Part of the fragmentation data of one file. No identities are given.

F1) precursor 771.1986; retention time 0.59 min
(299.019,100)
(271.025,13)
(283.025,13)
(300.027,7)
(284.032,6)
(255.030,4)

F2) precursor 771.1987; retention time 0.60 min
(299.019,100)
(462.080,40)
(300.027,17)
(284.032,16)
(285.040,10)
(283.024,10)
(301.035,9)

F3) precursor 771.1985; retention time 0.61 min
(271.025,100)
(255.029,26)
(299.020,26)
(227.035,16)
(199.039,12)
(243.029,9)
(151.002,6)
(215.034,5)
(283.024,5)
(171.043,4)
(107.012,4)

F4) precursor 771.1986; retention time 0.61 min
(299.019,100)
(283.025,13)
(271.025,12)
(284.032,9)
(300.028,8)
(255.030,5)
(285.039,5)

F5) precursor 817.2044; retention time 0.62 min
(299.020,100)
(462.082,97)
(522.116,34)
(746.452,32)
(342.066,30)
(100.861,29)
(190.063,28)
(130.094,25)
(80.038,25)
(180.084,25)

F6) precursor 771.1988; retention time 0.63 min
(299.019,100)
(283.026,14)
(271.024,12)
(284.032,8)

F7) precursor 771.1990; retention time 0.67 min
(299.019,100)
(304.275,9)
(300.027,7)
(271.024,6)
(346.081,6)
(85.008,6)
(590.821,5)
(452.769,5)
(244.217,5)
(138.893,5)
(90.982,5)

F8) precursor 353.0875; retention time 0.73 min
(205.050,100)
(233.045,89)
(191.034,5)
(215.034,4)

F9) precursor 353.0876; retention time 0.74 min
(205.050,100)
(163.039,20)
(161.059,11)
(119.049,9)
(77.038,9)
(121.028,7)
(83.013,7)
(233.044,6)
(95.049,5)
(190.026,5)
(133.064,5)
(191.034,5)
(79.018,4)
(81.033,4)

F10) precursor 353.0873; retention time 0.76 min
(233.045,100)
(205.050,24)
(353.087,5)

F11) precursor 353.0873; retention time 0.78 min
(205.050,100)
(233.045,86)
(191.034,5)
(245.045,5)

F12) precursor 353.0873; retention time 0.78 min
(205.050,100)
(163.039,19)
(161.060,12)
(119.049,9)
(77.038,9)
(121.028,8)
(83.013,8)
(233.045,6)
(81.033,6)
(79.018,6)
(215.034,6)
(135.044,5)
(161.023,5)
(190.026,5)

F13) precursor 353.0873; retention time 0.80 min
(205.050,100)
(163.039,19)
(161.060,11)
(119.049,9)
(77.038,8)
(121.028,8)
(83.012,8)
(81.033,5)
(233.045,5)
(79.018,5)
(95.049,5)
(190.026,5)
(215.034,5)
(161.024,5)

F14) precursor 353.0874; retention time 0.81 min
(233.045,100)
(205.050,24)
(353.087,6)

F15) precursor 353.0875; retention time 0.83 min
(233.045,100)
(205.050,24)
(353.087,5)

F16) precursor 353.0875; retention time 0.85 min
(233.045,100)
(205.050,22)
(353.088,6)

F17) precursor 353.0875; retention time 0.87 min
(205.050,100)
(163.039,18)
(161.059,10)
(119.049,8)
(121.028,8)
(77.038,8)
(83.013,6)
(233.045,6)
(81.033,6)
(79.018,6)
(161.023,5)
(215.035,5)
(95.049,5)
(190.026,5)

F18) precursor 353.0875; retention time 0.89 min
(205.050,100)
(233.045,85)
(191.034,5)
(245.045,4)

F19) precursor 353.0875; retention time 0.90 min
(205.050,100)
(163.039,20)
(161.060,11)
(83.013,9)
(77.038,9)
(121.028,8)
(119.049,8)
(190.027,7)
(81.033,6)
(215.033,6)
(79.017,5)
(191.034,5)
(233.044,5)
(161.023,4)

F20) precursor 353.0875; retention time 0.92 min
(205.050,100)
(163.039,17)
(161.060,9)
(119.049,8)
(121.028,8)
(77.038,7)
(83.012,6)
(79.017,6)
(95.049,6)
(215.034,5)
(233.046,5)
(81.033,4)

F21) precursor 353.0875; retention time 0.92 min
(233.045,100)
(205.050,23)
(353.088,6)

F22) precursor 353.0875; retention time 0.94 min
(205.050,100)
(233.045,86)
(191.034,4)

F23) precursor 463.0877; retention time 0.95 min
(301.035,100)
(125.023,91)
(151.003,85)
(283.025,50)
(193.013,37)
(149.023,25)
(229.050,17)
(257.045,8)
(107.013,6)
(148.016,5)
(175.002,5)

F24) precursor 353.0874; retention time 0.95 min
(233.045,100)
(205.049,21)
(353.086,5)

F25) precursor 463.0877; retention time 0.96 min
(151.002,100)
(125.023,95)
(283.025,51)
(149.023,50)
(193.013,44)
(107.012,20)
(148.015,15)
(301.035,14)
(147.007,10)
(65.002,10)
(229.050,9)
(83.013,7)
(175.003,6)
(145.028,5)

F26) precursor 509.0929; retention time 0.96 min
(125.023,100)
(149.023,90)
(151.002,81)
(147.008,55)
(65.002,49)
(107.013,47)
(145.153,44)
(172.142,42)

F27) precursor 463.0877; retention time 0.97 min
(65.002,100)
(149.023,99)
(107.012,82)
(125.023,82)
(147.008,75)
(148.015,71)
(151.002,71)
(83.013,52)
(121.028,49)
(283.024,32)
(57.033,31)
(193.013,27)
(119.013,24)
(63.023,19)

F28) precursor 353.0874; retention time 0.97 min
(205.050,100)
(163.039,17)
(161.059,9)
(119.049,8)
(77.038,6)
(121.028,4)
(190.026,4)

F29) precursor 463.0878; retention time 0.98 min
(151.002,100)
(125.023,91)
(149.023,52)
(283.025,48)
(193.013,47)
(107.013,19)
(148.015,16)
(301.035,13)
(147.008,10)
(65.002,10)
(229.050,8)
(83.013,7)
(187.039,7)
(257.045,6)

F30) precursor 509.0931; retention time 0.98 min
(151.003,100)
(125.023,89)
(193.012,30)
(283.024,25)
(149.023,22)
(301.036,21)
(90.876,12)
(63.956,12)

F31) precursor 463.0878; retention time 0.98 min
(301.035,100)
(125.023,94)
(151.002,83)
(283.024,50)
(193.013,37)
(149.023,24)
(229.050,17)
(257.045,8)
(107.013,6)
(148.015,5)
(215.034,4)

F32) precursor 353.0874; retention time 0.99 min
(233.045,100)
(205.050,23)
(353.086,6)

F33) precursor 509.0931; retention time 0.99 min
(148.016,100)
(147.007,94)
(444.058,76)
(132.844,71)
(109.052,70)
(500.260,67)
(103.078,66)
(92.095,65)

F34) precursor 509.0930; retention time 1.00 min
(301.036,100)
(174.955,22)
(304.281,22)
(286.884,19)
(338.985,17)
(50.000,16)

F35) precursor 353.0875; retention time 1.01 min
(205.050,100)
(233.045,79)

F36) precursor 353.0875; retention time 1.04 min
(205.050,100)
(163.039,18)
(121.028,12)
(161.059,11)
(146.036,6)
(119.049,5)
(149.023,5)
(135.044,5)
(77.038,5)
(190.026,4)

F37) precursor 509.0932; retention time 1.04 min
(304.304,100)
(304.266,87)
(301.035,70)
(181.946,67)
(77.936,60)
(203.028,59)
(190.910,59)

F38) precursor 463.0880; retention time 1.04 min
(151.002,100)
(125.023,90)
(283.024,52)
(149.023,49)
(193.013,47)
(107.012,18)
(148.016,16)
(301.034,12)
(65.002,11)
(147.007,9)
(229.049,8)
(83.013,8)
(257.044,6)
(215.034,6)

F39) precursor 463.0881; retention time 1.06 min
(149.023,100)
(65.002,91)
(147.008,76)
(125.023,67)
(107.013,67)
(151.002,66)
(148.015,59)
(121.028,52)
(83.013,49)
(57.033,24)
(283.024,22)
(63.023,21)
(119.012,21)
(173.023,21)

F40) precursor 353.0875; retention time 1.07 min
(205.050,100)
(163.039,17)
(121.029,14)
(83.012,8)
(161.060,6)
(133.064,5)
(77.038,5)
(81.033,4)
(161.023,4)
(119.049,4)
(190.025,4)

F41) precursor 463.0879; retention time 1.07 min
(301.035,100)
(125.023,94)
(151.002,85)
(283.024,51)
(193.013,34)
(149.023,25)
(229.050,17)
(257.044,7)
(148.015,5)
(59.012,5)
(107.012,4)

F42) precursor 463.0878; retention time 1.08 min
(151.002,100)
(125.023,89)
(149.023,51)
(283.024,49)
(193.013,47)
(107.012,18)
(148.015,14)
(301.035,12)
(147.007,10)
(65.002,10)
(229.049,8)
(187.039,8)
(257.046,7)

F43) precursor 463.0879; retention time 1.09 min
(149.023,100)
(65.002,100)
(125.023,81)
(151.002,71)
(107.012,67)
(147.008,67)
(121.028,55)
(83.012,53)
(148.015,52)
(57.033,31)
(193.014,28)
(283.025,28)
(63.023,22)
(119.012,18)

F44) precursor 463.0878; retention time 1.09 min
(301.035,100)
(125.023,97)
(151.002,95)
(283.024,57)
(193.013,39)
(149.023,27)
(229.050,18)
(257.046,8)
(215.034,6)

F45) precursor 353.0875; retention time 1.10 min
(205.050,100)
(161.060,19)
(163.039,10)
(77.038,7)
(83.012,6)
(233.046,5)
(288.206,5)
(318.822,5)

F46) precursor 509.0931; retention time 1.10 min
(374.388,100)
(168.975,99)
(342.658,96)
(261.194,95)
(371.886,94)

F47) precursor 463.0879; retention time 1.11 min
(149.023,100)
(65.002,84)
(125.023,72)
(107.012,69)
(147.008,66)
(151.003,57)
(121.028,46)
(148.015,45)
(83.012,40)
(57.033,30)
(283.024,29)
(193.013,22)
(145.028,18)
(63.023,16)

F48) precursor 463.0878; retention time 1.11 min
(301.035,100)
(125.023,94)
(151.002,79)
(283.025,52)
(193.013,39)
(149.023,23)
(229.050,17)
(107.012,7)
(257.046,4)

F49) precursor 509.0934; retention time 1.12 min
(304.294,100)
(409.978,90)
(466.103,82)
(301.037,82)
(92.960,67)

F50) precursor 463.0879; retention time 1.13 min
(151.002,100)
(125.023,86)
(149.023,48)
(283.024,43)
(193.013,41)
(107.012,19)
(301.035,13)
(65.002,12)
(147.008,11)
(148.015,11)
(229.051,8)
(83.013,4)
(187.039,4)
(145.028,4)

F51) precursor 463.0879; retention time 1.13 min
(301.035,100)
(125.023,83)
(151.002,82)
(283.024,55)
(193.013,42)
(149.023,22)
(229.050,17)

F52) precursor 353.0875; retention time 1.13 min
(233.045,100)
(353.088,13)
(205.050,12)
(233.139,5)
(263.057,5)

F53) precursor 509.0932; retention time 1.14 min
(364.379,100)
(237.221,84)
(146.960,79)
(184.016,74)
(175.032,73)
(63.078,67)

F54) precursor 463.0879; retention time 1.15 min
(301.035,100)
(125.023,90)
(151.002,78)
(283.024,54)
(193.013,41)
(149.023,27)
(229.050,17)
(257.045,9)

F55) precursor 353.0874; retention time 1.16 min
(205.050,100)
(233.045,80)
(90.118,5)

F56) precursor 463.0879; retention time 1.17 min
(125.023,100)
(151.002,98)
(283.024,48)
(193.013,45)
(149.023,43)
(107.012,17)
(148.015,17)
(301.035,11)
(65.002,10)
(229.050,10)
(147.007,9)
(145.027,4)
(83.012,4)

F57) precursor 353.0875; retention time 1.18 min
(205.050,100)
(233.045,74)
(167.129,5)
(156.935,5)

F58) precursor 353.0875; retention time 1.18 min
(205.050,100)
(163.039,12)
(77.038,7)
(172.053,6)
(119.049,6)
(50.028,6)

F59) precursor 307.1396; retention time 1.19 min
(214.926,100)
(117.149,9)
(106.088,8)
(87.000,7)
(58.939,7)

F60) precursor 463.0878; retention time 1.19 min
(151.002,100)
(125.023,83)
(193.013,49)
(149.023,49)
(283.024,47)
(107.012,18)
(148.015,14)
(147.007,10)
(65.002,6)
(301.034,6)
(257.044,5)
(145.027,5)
(229.050,5)
